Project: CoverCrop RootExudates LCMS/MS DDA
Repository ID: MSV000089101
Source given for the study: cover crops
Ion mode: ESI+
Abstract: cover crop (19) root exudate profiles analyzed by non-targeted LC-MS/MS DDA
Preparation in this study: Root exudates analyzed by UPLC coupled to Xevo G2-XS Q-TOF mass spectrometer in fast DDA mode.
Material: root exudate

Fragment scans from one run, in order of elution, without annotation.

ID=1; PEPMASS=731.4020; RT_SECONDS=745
* 149.0991; 6
* 163.9698; 13
* 175.1373; 5
* 227.1322; 12
* 275.0403; 6
* 298.1776; 8
* 313.2881; 6
* 365.9127; 7
* 397.2158; 5
* 418.3180; 6
* 446.2354; 5
* 475.1538; 15
* 483.3571; 8
* 504.3146; 6
* 522.2775; 6
* 539.9841; 6
* 561.3237; 6
* 575.3339; 9
* 587.4767; 6
* 597.4154; 7
* 620.3517; 5
* 656.5309; 5
* 657.4834; 11
* 663.4926; 6
* 685.5517; 7
* 690.3896; 8
* 691.4089; 12
* 693.4719; 8
* 699.3652; 5
* 718.4147; 5
* 731.4127; 999
//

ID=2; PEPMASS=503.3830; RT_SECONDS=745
* 91.0562; 32
* 121.1044; 70
* 125.0306; 75
* 135.1202; 102
* 196.9812; 30
* 206.0449; 47
* 240.1187; 30
* 247.1397; 56
* 259.0979; 36
* 293.2065; 30
* 319.2278; 44
* 361.3148; 40
* 400.3663; 30
* 415.3888; 746
* 415.4071; 248
* 416.1283; 54
* 416.3890; 270
* 436.2492; 112
* 436.9795; 40
* 441.3954; 77
* 441.4122; 93
* 442.4041; 60
* 442.4308; 46
* 444.4289; 37
* 473.1461; 30
* 485.4004; 999
* 486.3925; 159
* 486.4110; 96
* 490.0915; 67
//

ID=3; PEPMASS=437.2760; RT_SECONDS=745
* 81.0720; 198
* 89.0583; 377
* 98.1137; 132
* 107.9632; 172
* 121.1032; 146
* 133.0883; 165
* 151.0696; 119
* 151.1454; 132
* 171.0940; 179
* 172.0674; 324
* 177.1151; 159
* 211.0953; 132
* 215.1800; 152
* 226.0682; 146
* 239.0720; 132
* 240.0861; 232
* 309.2592; 218
* 335.1331; 212
* 338.2260; 285
* 339.1880; 179
* 339.3156; 463
* 340.3047; 152
* 397.2545; 999
* 419.1990; 152
//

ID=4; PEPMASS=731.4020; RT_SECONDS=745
* 93.0721; 7
* 116.0735; 8
* 124.1187; 8
* 125.0237; 8
* 139.9127; 10
* 171.1008; 7
* 227.1165; 8
* 249.0477; 7
* 252.1933; 8
* 282.2867; 7
* 329.1233; 7
* 356.1706; 9
* 357.1868; 7
* 397.2176; 7
* 429.2236; 7
* 431.1864; 8
* 457.8625; 13
* 484.3738; 12
* 511.0266; 13
* 516.2464; 7
* 521.8890; 7
* 543.2989; 15
* 543.3173; 13
* 544.2943; 13
* 545.4015; 8
* 552.9144; 7
* 560.2685; 8
* 591.5186; 9
* 594.2019; 7
* 648.1019; 9
* 671.5049; 8
* 691.4274; 8
* 695.6085; 9
* 704.0291; 8
* 718.6760; 8
* 731.4116; 999
//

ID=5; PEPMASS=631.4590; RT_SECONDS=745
* 117.0944; 365
* 175.1419; 341
* 179.0702; 268
* 193.0830; 292
* 259.1532; 329
* 291.2156; 317
* 295.3202; 280
* 303.2801; 341
* 347.2381; 292
* 373.3574; 329
* 401.3580; 268
* 411.2573; 305
* 429.4203; 280
* 432.3246; 378
* 440.3418; 341
* 443.4359; 280
* 469.3930; 317
* 514.6692; 292
* 515.4734; 268
* 529.4534; 280
* 529.4771; 463
* 544.4378; 755
* 545.3835; 329
* 557.2633; 414
* 557.4679; 280
* 569.4378; 512
* 572.0432; 524
* 592.2535; 378
* 613.4184; 999
* 620.8792; 268
//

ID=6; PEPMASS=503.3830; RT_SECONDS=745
* 93.0692; 34
* 110.1035; 42
* 117.0848; 34
* 131.0760; 71
* 205.1072; 34
* 219.0221; 41
* 236.1001; 34
* 265.2207; 34
* 274.1357; 34
* 302.0704; 37
* 316.7912; 54
* 330.1784; 32
* 335.2932; 34
* 336.0859; 35
* 342.7106; 37
* 358.2756; 34
* 359.3109; 61
* 372.3526; 35
* 402.2477; 35
* 415.3795; 335
* 415.3956; 999
* 416.3956; 298
* 416.4369; 37
* 418.3628; 32
* 422.2806; 32
* 441.4044; 154
* 441.4200; 73
* 441.4394; 41
* 444.4320; 35
* 448.5095; 34
* 459.1886; 44
* 459.3833; 34
* 485.3977; 836
* 486.2694; 52
* 486.3955; 304
* 486.4168; 146
//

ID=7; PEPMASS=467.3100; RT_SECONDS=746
* 89.0578; 434
* 95.0818; 253
* 97.1006; 313
* 100.1106; 241
* 105.0625; 277
* 121.1078; 253
* 123.1125; 229
* 140.1453; 325
* 166.1609; 229
* 167.0796; 265
* 177.1651; 590
* 179.1735; 241
* 196.1194; 373
* 196.1713; 241
* 208.2040; 794
* 215.0497; 999
* 231.0965; 253
* 239.1398; 301
* 249.1505; 301
* 255.0362; 277
* 258.2108; 409
* 302.2268; 361
* 311.2340; 241
* 319.1754; 265
* 344.2055; 506
* 349.3318; 590
* 349.3511; 662
* 355.0815; 289
* 385.1844; 253
* 421.2673; 361
* 426.2911; 494
* 427.2299; 999
* 427.2896; 530
* 428.2170; 277
* 433.3780; 301
* 467.3078; 835
//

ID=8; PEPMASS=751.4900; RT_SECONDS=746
* 137.1001; 25
* 141.0954; 40
* 147.0954; 27
* 239.1650; 28
* 249.9155; 25
* 254.1242; 31
* 265.1450; 28
* 283.2585; 26
* 336.2680; 27
* 340.1768; 24
* 341.1453; 23
* 353.1328; 23
* 360.7043; 32
* 373.2143; 32
* 447.2721; 34
* 487.3998; 30
* 494.5678; 23
* 598.2615; 23
* 609.3635; 27
* 634.3341; 27
* 634.3748; 32
* 659.3900; 27
* 665.4225; 25
* 699.8096; 27
* 705.5038; 33
* 709.9503; 27
* 733.2599; 28
* 734.5204; 27
* 734.7377; 38
* 739.3089; 32
* 751.4955; 999
//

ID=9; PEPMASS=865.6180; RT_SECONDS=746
* 186.1257; 101
* 255.0829; 119
* 256.0124; 61
* 379.3400; 50
* 483.1571; 36
* 566.4020; 38
* 571.0729; 34
* 577.4714; 40
* 617.3569; 55
* 647.5084; 82
* 682.5970; 46
* 697.5795; 54
* 734.9308; 40
* 798.5519; 75
* 802.4709; 84
* 807.5492; 38
* 819.4789; 40
* 832.5724; 40
* 848.5865; 34
* 862.7742; 59
* 865.6165; 999
//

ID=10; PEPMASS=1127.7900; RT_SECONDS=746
* 457.1873; 226
* 702.4508; 226
* 962.0648; 999
* 1013.3879; 170
* 1033.3616; 179
* 1058.7076; 170
* 1092.5305; 273
* 1110.9346; 292
* 1113.1782; 189
//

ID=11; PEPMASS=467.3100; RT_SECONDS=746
* 89.0550; 290
* 97.0627; 215
* 98.0987; 237
* 100.1153; 527
* 101.0635; 280
* 113.1117; 409
* 123.0799; 193
* 128.0609; 193
* 137.0978; 484
* 139.9161; 280
* 143.0063; 237
* 175.0063; 237
* 194.1838; 193
* 198.0346; 193
* 203.0138; 193
* 204.1076; 204
* 215.0457; 309
* 215.0555; 258
* 221.2092; 204
* 238.9965; 193
* 239.1483; 289
* 262.0270; 462
* 344.2110; 323
* 349.3277; 999
* 349.3440; 258
* 385.1964; 280
* 386.2877; 505
* 394.3399; 226
* 425.1604; 215
* 426.0771; 204
* 426.3042; 484
* 426.3490; 398
* 427.2308; 204
* 427.2901; 204
* 431.3499; 226
* 431.3802; 365
//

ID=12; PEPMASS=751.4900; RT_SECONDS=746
* 140.0692; 26
* 151.1102; 26
* 169.1220; 26
* 175.1107; 26
* 213.9997; 33
* 233.1911; 33
* 331.0973; 30
* 405.1601; 26
* 406.3278; 84
* 436.2603; 25
* 439.2440; 35
* 450.2660; 32
* 491.7451; 33
* 495.2428; 33
* 510.1803; 39
* 530.4237; 25
* 531.3989; 26
* 535.1607; 28
* 545.3707; 26
* 556.4834; 29
* 591.4030; 28
* 599.6860; 30
* 604.6318; 25
* 609.2988; 25
* 631.4606; 30
* 652.5410; 42
* 678.6456; 32
* 705.4960; 29
* 706.4855; 25
* 709.4465; 29
* 731.7089; 32
* 734.5095; 34
* 743.4430; 29
* 751.5002; 999
//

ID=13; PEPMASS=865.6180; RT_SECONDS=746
* 102.0974; 27
* 108.0495; 26
* 221.0462; 59
* 273.1871; 33
* 309.2806; 33
* 363.1593; 29
* 415.2734; 36
* 457.2840; 38
* 508.3959; 30
* 514.3329; 38
* 564.9291; 26
* 571.2865; 30
* 587.8554; 30
* 611.3561; 27
* 661.3602; 36
* 677.4740; 32
* 714.5142; 110
* 736.3488; 42
* 736.4662; 26
* 753.0450; 33
* 773.9436; 26
* 794.3773; 29
* 812.5678; 45
* 826.0889; 26
* 826.2745; 59
* 829.5497; 29
* 865.6213; 999
//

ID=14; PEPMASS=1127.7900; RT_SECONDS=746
* 131.0721; 85
* 340.1856; 73
* 746.5757; 81
* 792.4110; 81
* 796.1475; 77
* 806.3965; 121
* 903.7739; 89
* 913.3060; 81
* 967.9334; 145
* 982.6437; 73
* 1007.7567; 81
* 1008.5134; 81
* 1106.5132; 85
* 1112.8403; 73
* 1127.7872; 999
//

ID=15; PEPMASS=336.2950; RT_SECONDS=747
* 53.0360; 177
* 65.0423; 99
* 69.0677; 87
* 69.0739; 102
* 79.0550; 98
* 81.0327; 202
* 81.0713; 115
* 83.0884; 242
* 86.0669; 87
* 91.0541; 85
* 93.0671; 130
* 95.0519; 167
* 95.0845; 355
* 95.0920; 326
* 97.0985; 122
* 98.0643; 201
* 105.0675; 115
* 109.0635; 82
* 109.1001; 287
* 109.1079; 173
* 117.0756; 78
* 119.0823; 80
* 126.0925; 103
* 126.0999; 87
* 133.1075; 109
* 137.1302; 115
* 151.1174; 91
* 154.1237; 299
* 154.1346; 117
* 168.1358; 98
* 169.1448; 155
* 182.1577; 228
* 221.0573; 123
* 280.2645; 999
* 281.2663; 90
* 281.2801; 103
//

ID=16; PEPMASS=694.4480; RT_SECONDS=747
* 95.0822; 16
* 101.0956; 16
* 109.0952; 31
* 126.0901; 16
* 156.0481; 17
* 157.1259; 19
* 175.1365; 19
* 183.0673; 23
* 236.1594; 17
* 259.2032; 19
* 274.1772; 40
* 283.0926; 16
* 311.3071; 18
* 312.3138; 26
* 320.1987; 21
* 350.0392; 16
* 386.2654; 15
* 403.1284; 18
* 409.7160; 21
* 477.3326; 18
* 482.1323; 31
* 520.3754; 17
* 522.4388; 27
* 549.4790; 20
* 551.5046; 23
* 561.3941; 23
* 583.1375; 19
* 593.9733; 22
* 609.4052; 18
* 612.4140; 39
* 653.2654; 17
* 653.4228; 25
* 655.0618; 17
* 667.4333; 20
* 676.5676; 17
* 694.4582; 999
//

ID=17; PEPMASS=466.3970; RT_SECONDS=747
* 95.0918; 426
* 100.1136; 333
* 137.1340; 351
* 141.9585; 999
* 152.1526; 684
* 208.2089; 500
* 224.9406; 703
* 339.1360; 611
* 344.2797; 500
* 348.3161; 370
* 348.3319; 333
* 349.3305; 351
* 351.1437; 370
* 367.3406; 444
* 385.1826; 611
* 390.1797; 351
* 426.2836; 407
* 426.2990; 714
* 426.3083; 318
* 442.0658; 500
//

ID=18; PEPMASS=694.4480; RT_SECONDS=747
* 83.0880; 41
* 113.1026; 61
* 115.0782; 41
* 176.1309; 36
* 195.0022; 41
* 221.0591; 35
* 230.1157; 31
* 239.1098; 63
* 239.1759; 40
* 277.1529; 40
* 283.2608; 48
* 311.2707; 94
* 323.2064; 44
* 342.2502; 35
* 363.1463; 51
* 375.1882; 33
* 383.1562; 33
* 394.2988; 46
* 415.2875; 33
* 438.1014; 35
* 438.2200; 49
* 468.7849; 64
* 477.4221; 33
* 479.2970; 58
* 487.3342; 46
* 488.2902; 41
* 552.5100; 40
* 554.3398; 40
* 568.3781; 33
* 590.5289; 43
* 594.9609; 35
* 633.4458; 40
* 655.1855; 33
* 659.6150; 35
* 681.4445; 188
* 694.4527; 999
//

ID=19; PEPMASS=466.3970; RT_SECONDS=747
* 74.0608; 246
* 83.0950; 272
* 87.0450; 298
* 93.0734; 441
* 109.1023; 506
* 123.1125; 246
* 123.1181; 311
* 127.1176; 467
* 135.0813; 246
* 135.1160; 337
* 142.9630; 389
* 161.1353; 259
* 169.0950; 233
* 194.1173; 233
* 221.1463; 272
* 251.2081; 350
* 252.0774; 363
* 259.1277; 882
* 305.3084; 363
* 310.1011; 363
* 310.2534; 350
* 311.1227; 285
* 344.1980; 285
* 349.3398; 999
* 353.2537; 350
* 360.0431; 324
* 368.2212; 246
* 391.3396; 791
* 420.4004; 648
* 421.2274; 337
* 425.0912; 259
* 425.1536; 259
* 425.2859; 830
* 426.3009; 804
* 449.2479; 363
* 461.4362; 272
//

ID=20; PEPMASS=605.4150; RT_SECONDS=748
* 108.0918; 62
* 117.0938; 45
* 123.1142; 49
* 127.0833; 45
* 133.0846; 52
* 137.0238; 47
* 151.1510; 60
* 167.1258; 43
* 207.0665; 43
* 216.9182; 47
* 251.0563; 70
* 279.1394; 99
* 329.2811; 78
* 332.8531; 76
* 340.3556; 49
* 375.2970; 49
* 382.9156; 45
* 419.3238; 49
* 424.3734; 58
* 426.3102; 41
* 438.2387; 80
* 480.3387; 72
* 485.3180; 47
* 519.4538; 68
* 542.4693; 47
* 543.4302; 41
* 545.3491; 87
* 547.4722; 52
* 564.3473; 43
* 564.5847; 41
* 565.2534; 41
* 568.0128; 52
* 576.3187; 52
* 587.4651; 45
* 603.9093; 45
* 605.4080; 999
//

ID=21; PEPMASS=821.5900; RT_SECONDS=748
* 130.0420; 38
* 140.0634; 54
* 254.1142; 33
* 409.1735; 80
* 421.0750; 29
* 455.3694; 29
* 470.7393; 52
* 480.3354; 39
* 486.3644; 34
* 505.4144; 70
* 510.0996; 29
* 526.1588; 31
* 567.8408; 73
* 570.2878; 34
* 580.8337; 33
* 638.3449; 29
* 654.4007; 38
* 660.4699; 31
* 667.1275; 33
* 729.4332; 64
* 731.1604; 29
* 764.4600; 41
* 770.0107; 44
* 773.5800; 33
* 805.4570; 29
* 806.5533; 29
* 821.5874; 999
//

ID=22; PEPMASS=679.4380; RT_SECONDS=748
* 59.0639; 57
* 155.1066; 53
* 163.1523; 44
* 191.1438; 53
* 226.9958; 44
* 233.1820; 61
* 255.1679; 141
* 341.0031; 42
* 349.2307; 78
* 401.2850; 42
* 407.3177; 42
* 410.8629; 59
* 433.7811; 48
* 455.3716; 42
* 463.2987; 48
* 489.4479; 95
* 491.3357; 46
* 492.3420; 51
* 492.4751; 63
* 538.4950; 91
* 538.5228; 65
* 539.5178; 48
* 543.4280; 44
* 548.4043; 48
* 582.5739; 109
* 600.4774; 74
* 620.5295; 69
* 620.8000; 57
* 638.4329; 66
* 638.4536; 64
* 639.2906; 53
* 639.4139; 42
* 643.6423; 42
* 661.4657; 46
* 679.4443; 999
//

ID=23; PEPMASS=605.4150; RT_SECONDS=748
* 142.1217; 43
* 162.1041; 34
* 163.1481; 32
* 164.0806; 30
* 219.0569; 25
* 227.0266; 27
* 246.9629; 34
* 247.2074; 23
* 267.1074; 31
* 276.2469; 30
* 326.0713; 26
* 375.3143; 25
* 384.2478; 34
* 386.2051; 25
* 403.1469; 23
* 404.3258; 36
* 501.4281; 26
* 507.3263; 27
* 508.3789; 25
* 523.9831; 27
* 525.4699; 31
* 545.4158; 54
* 546.4447; 23
* 550.3640; 23
* 561.3911; 23
* 565.2982; 26
* 570.5043; 27
* 587.4646; 35
* 587.5037; 26
* 596.9008; 43
* 605.4158; 999
//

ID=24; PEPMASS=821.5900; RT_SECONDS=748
* 102.0441; 18
* 190.0481; 20
* 197.1095; 17
* 359.1868; 22
* 407.2441; 23
* 433.0967; 17
* 501.3635; 18
* 504.5191; 25
* 509.3053; 27
* 558.0416; 17
* 558.2311; 50
* 575.6416; 26
* 584.8284; 31
* 595.3785; 17
* 613.3039; 17
* 625.7778; 26
* 634.0461; 19
* 652.4095; 30
* 660.2563; 19
* 681.7169; 39
* 685.2134; 26
* 719.8121; 35
* 737.4938; 19
* 776.5591; 23
* 781.4252; 18
* 803.7946; 18
* 820.0012; 22
* 821.5941; 999
//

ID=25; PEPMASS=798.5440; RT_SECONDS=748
* 173.1156; 44
* 275.9733; 71
* 315.2764; 40
* 347.9329; 54
* 369.0477; 150
* 409.2247; 35
* 449.3729; 35
* 477.3126; 54
* 484.3414; 46
* 487.2942; 48
* 494.1643; 38
* 533.1455; 179
* 635.3980; 48
* 655.3774; 54
* 675.4504; 50
* 701.5508; 37
* 738.4907; 37
* 740.9146; 35
* 758.4310; 38
* 758.5056; 38
* 780.5425; 48
* 781.5552; 77
* 781.6160; 98
* 791.5193; 38
* 798.5436; 999
//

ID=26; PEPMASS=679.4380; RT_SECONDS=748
* 93.0719; 609
* 134.0243; 804
* 175.1346; 487
* 215.0960; 536
* 279.1490; 487
* 295.1386; 487
* 299.0992; 511
* 309.2893; 974
* 371.1777; 487
* 393.1571; 780
* 442.2334; 560
* 455.3743; 926
* 460.9324; 560
* 465.3132; 487
* 485.2426; 536
* 492.3832; 487
* 523.5173; 487
* 538.4883; 999
* 539.4813; 487
* 558.4303; 585
* 561.4164; 755
* 565.4367; 560
* 571.5236; 634
* 598.9880; 609
* 612.4028; 487
* 619.5103; 585
* 621.2430; 487
* 623.6069; 634
* 633.4556; 658
* 638.2432; 511
* 638.4337; 487
* 639.4469; 609
* 642.4686; 609
* 656.9230; 585
* 661.1247; 634
* 662.4760; 658
//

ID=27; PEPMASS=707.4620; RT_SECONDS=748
* 117.0492; 6
* 118.0962; 14
* 124.1134; 7
* 149.0238; 21
* 191.1139; 12
* 205.0053; 6
* 233.1974; 15
* 250.1941; 7
* 253.1369; 7
* 260.1607; 16
* 294.1391; 7
* 312.9696; 8
* 351.1405; 7
* 417.3364; 8
* 419.2747; 10
* 428.0038; 9
* 492.2842; 7
* 508.3342; 13
* 511.3968; 6
* 519.3881; 7
* 521.2393; 8
* 532.0034; 7
* 544.1526; 7
* 554.4442; 7
* 558.4156; 6
* 567.4710; 16
* 586.4056; 9
* 607.4921; 8
* 615.4160; 6
* 619.6320; 6
* 644.3677; 22
* 651.6940; 7
* 666.9533; 7
* 673.4473; 16
* 690.5450; 8
* 707.4716; 999
//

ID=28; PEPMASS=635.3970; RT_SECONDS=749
* 59.0489; 219
* 81.0730; 483
* 100.1065; 219
* 116.0799; 559
* 188.1005; 406
* 193.0537; 252
* 250.1769; 230
* 289.8023; 219
* 301.0689; 428
* 313.1386; 241
* 315.0852; 395
* 347.2916; 296
* 366.0856; 373
* 394.2721; 230
* 394.3270; 263
* 413.1509; 230
* 418.2247; 208
* 461.3947; 274
* 503.3233; 263
* 515.2224; 263
* 519.3893; 724
* 545.4178; 384
* 553.3542; 406
* 567.0877; 219
* 567.3062; 230
* 573.3687; 373
* 588.2727; 274
* 590.4885; 296
* 599.4706; 208
* 599.4992; 329
* 607.8810; 219
* 618.1220; 263
* 618.3524; 208
* 635.3939; 999
//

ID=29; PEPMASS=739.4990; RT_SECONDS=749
* 59.0496; 619
* 120.9753; 519
* 137.0601; 559
* 140.0714; 479
* 164.0072; 819
* 247.1260; 419
* 251.1194; 360
* 256.0631; 459
* 279.0913; 519
* 289.8516; 360
* 335.2040; 459
* 405.2637; 379
* 416.2312; 739
* 457.2281; 399
* 485.2070; 759
* 509.3797; 399
* 511.3174; 399
* 536.3051; 719
* 551.3293; 999
* 560.3428; 419
* 576.5000; 360
* 577.5115; 479
* 597.3588; 419
* 597.4912; 799
* 598.4827; 719
* 598.5143; 379
* 599.4962; 659
* 608.4056; 399
* 634.4617; 379
* 650.4724; 619
* 661.4475; 500
* 667.8996; 579
* 671.4665; 459
* 696.4410; 539
* 699.3179; 500
* 721.4990; 399
//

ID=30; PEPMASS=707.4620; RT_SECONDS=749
* 152.1045; 322
* 156.9464; 290
* 215.1214; 644
* 225.0457; 338
* 279.2338; 290
* 311.1281; 290
* 367.2653; 290
* 373.1114; 467
* 425.0769; 306
* 437.9821; 386
* 493.3401; 386
* 510.3562; 403
* 564.4653; 322
* 578.1888; 403
* 616.4068; 354
* 622.3850; 999
* 626.2097; 322
* 628.4336; 322
* 632.9041; 354
* 672.4820; 354
* 672.5219; 290
* 677.5176; 322
//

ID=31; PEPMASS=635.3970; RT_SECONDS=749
* 157.0597; 338
* 199.1773; 999
* 211.0374; 408
* 234.1728; 506
* 281.1414; 295
* 301.0770; 717
* 314.1392; 324
* 325.2990; 366
* 337.2760; 422
* 361.9067; 295
* 376.3257; 506
* 380.1765; 422
* 383.2971; 408
* 386.1779; 310
* 415.2133; 295
* 432.3539; 281
* 448.1521; 295
* 477.3222; 295
* 489.3599; 520
* 514.6782; 366
* 538.4710; 295
* 551.3966; 324
* 574.2686; 281
* 589.4308; 295
* 594.2933; 464
* 607.3563; 324
* 607.3792; 310
* 617.4739; 310
* 618.5455; 915
//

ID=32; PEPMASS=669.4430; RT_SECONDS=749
* 103.0801; 145
* 117.0919; 152
* 130.0000; 253
* 135.0805; 130
* 141.1153; 145
* 152.1134; 152
* 155.1064; 130
* 159.0957; 267
* 214.1169; 130
* 238.1286; 195
* 261.0729; 145
* 265.1639; 145
* 284.2718; 152
* 319.1402; 174
* 368.1977; 152
* 369.2466; 137
* 401.1515; 137
* 417.2058; 275
* 442.1656; 181
* 481.3383; 282
* 482.3905; 231
* 502.2744; 130
* 511.3898; 166
* 528.3089; 224
* 549.4948; 145
* 572.4715; 145
* 581.2381; 145
* 586.9756; 260
* 628.2557; 188
* 633.4325; 145
* 633.5132; 202
* 634.4952; 260
* 669.4381; 999
//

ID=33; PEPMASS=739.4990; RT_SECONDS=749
* 117.0960; 77
* 120.9693; 43
* 164.0101; 92
* 164.0196; 54
* 201.0496; 77
* 247.0813; 127
* 260.2388; 107
* 265.1446; 62
* 305.9203; 43
* 306.2775; 101
* 321.0115; 77
* 354.2066; 45
* 368.1422; 79
* 405.3308; 47
* 456.2617; 54
* 462.4227; 49
* 465.3577; 47
* 475.6727; 47
* 485.2737; 47
* 524.2830; 49
* 535.3239; 43
* 564.4186; 69
* 599.4869; 162
* 599.5258; 49
* 616.4940; 92
* 657.9381; 45
* 658.9625; 64
* 691.4161; 45
* 694.4341; 54
* 696.4521; 157
* 697.4628; 51
* 705.4557; 51
* 710.9471; 77
* 722.5305; 47
* 731.4949; 79
* 739.5028; 999
//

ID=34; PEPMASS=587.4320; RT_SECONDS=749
* 98.0634; 39
* 193.0915; 24
* 220.1775; 103
* 257.1873; 24
* 281.2991; 24
* 293.2145; 23
* 317.2801; 30
* 333.1405; 30
* 373.2677; 24
* 375.0857; 23
* 375.2706; 26
* 385.1527; 31
* 435.2301; 31
* 450.9624; 28
* 473.3174; 39
* 483.4068; 28
* 487.4193; 35
* 488.3326; 26
* 503.4139; 30
* 520.3998; 28
* 521.6325; 31
* 529.4261; 44
* 531.3151; 24
* 541.4172; 50
* 552.3618; 26
* 557.6429; 36
* 569.4337; 46
* 569.4641; 28
* 570.4219; 37
* 587.4341; 999
//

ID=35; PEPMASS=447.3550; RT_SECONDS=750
* 80.9465; 384
* 111.1157; 365
* 123.1147; 384
* 170.0451; 557
* 207.2079; 346
* 216.1483; 423
* 217.0176; 442
* 233.2204; 365
* 240.2376; 384
* 267.2241; 999
* 290.1804; 365
* 350.3065; 365
* 387.2342; 384
* 389.0274; 404
* 405.3296; 384
* 406.2819; 365
* 407.2232; 422
* 407.2350; 346
* 407.2516; 365
* 415.3175; 384
* 419.4098; 404
//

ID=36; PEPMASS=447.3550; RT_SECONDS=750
* 83.0844; 922
* 95.0866; 846
* 100.0777; 563
* 139.1113; 692
* 145.1012; 461
* 163.1418; 487
* 163.1523; 538
* 174.0255; 666
* 206.1248; 999
* 207.0366; 512
* 209.1128; 666
* 247.1751; 897
* 279.1544; 512
* 289.1027; 615
* 350.2940; 615
* 351.1595; 538
* 406.2756; 512
* 407.2402; 794
* 407.3166; 615
//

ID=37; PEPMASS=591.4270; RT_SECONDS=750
* 83.0446; 418
* 105.0714; 999
* 142.1531; 442
* 153.0542; 604
* 156.1725; 442
* 198.2237; 628
* 208.1585; 604
* 231.1290; 511
* 235.2181; 442
* 240.2059; 465
* 250.1117; 465
* 278.1845; 465
* 279.1825; 442
* 283.2806; 581
* 291.2275; 465
* 305.1084; 650
* 309.2844; 442
* 348.2861; 418
* 349.1293; 418
* 361.1094; 418
* 390.2524; 442
* 401.3412; 418
* 402.2525; 952
* 408.4188; 465
* 419.2484; 558
* 469.3880; 465
* 499.4521; 488
* 503.4778; 488
* 507.3659; 535
* 507.3911; 558
* 531.4880; 535
* 547.1603; 720
* 547.2709; 418
* 551.3837; 488
* 574.5970; 442
//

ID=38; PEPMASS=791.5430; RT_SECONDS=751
* 159.1319; 20
* 217.1458; 25
* 227.1330; 50
* 245.1007; 22
* 251.1216; 19
* 348.0866; 36
* 377.2285; 19
* 390.3130; 21
* 393.2937; 21
* 418.3302; 21
* 422.2365; 21
* 449.2788; 20
* 458.2315; 21
* 463.3152; 28
* 468.3947; 24
* 520.2066; 23
* 522.3862; 24
* 526.2725; 28
* 626.6629; 22
* 647.4945; 20
* 710.9558; 24
* 722.4672; 19
* 733.4302; 19
* 734.4171; 19
* 734.4465; 19
* 734.4815; 29
* 735.4899; 21
* 735.5233; 50
* 745.3786; 20
* 746.4349; 21
* 747.4724; 30
* 774.5620; 22
* 791.5533; 999
//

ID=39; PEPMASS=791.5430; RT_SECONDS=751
* 133.0850; 11
* 150.0729; 15
* 178.1218; 14
* 188.9630; 11
* 210.0963; 15
* 231.1711; 10
* 243.2155; 10
* 259.1521; 10
* 292.9133; 10
* 313.1998; 14
* 336.2278; 11
* 365.1641; 10
* 414.2650; 12
* 468.0384; 21
* 502.3708; 13
* 577.8664; 10
* 587.4662; 11
* 589.2589; 13
* 611.4704; 24
* 623.4457; 15
* 653.3660; 16
* 660.5349; 10
* 700.3845; 10
* 705.4510; 14
* 733.4377; 10
* 734.4603; 32
* 734.5139; 12
* 745.4310; 18
* 751.0058; 16
* 764.4404; 11
* 764.4807; 11
* 774.4065; 13
* 774.5026; 24
* 774.5721; 53
* 776.5826; 11
* 791.5538; 999
//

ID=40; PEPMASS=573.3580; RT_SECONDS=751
* 117.0893; 190
* 152.0822; 143
* 201.1669; 373
* 208.0569; 143
* 217.0473; 198
* 233.0773; 349
* 233.1149; 999
* 234.0811; 159
* 237.1138; 365
* 268.1588; 222
* 281.0934; 151
* 295.2359; 206
* 314.2394; 143
* 315.2883; 159
* 341.2953; 159
* 370.0297; 151
* 374.2900; 159
* 385.2299; 167
* 399.3325; 269
* 435.3208; 151
* 436.0768; 151
* 447.2775; 151
* 457.3959; 167
* 489.4077; 198
* 489.4239; 182
* 497.2174; 151
* 506.2942; 159
* 511.4466; 238
* 512.4425; 174
* 533.4207; 373
* 538.4930; 159
* 540.8646; 151
* 545.3339; 174
* 555.4597; 262
* 562.5839; 198
//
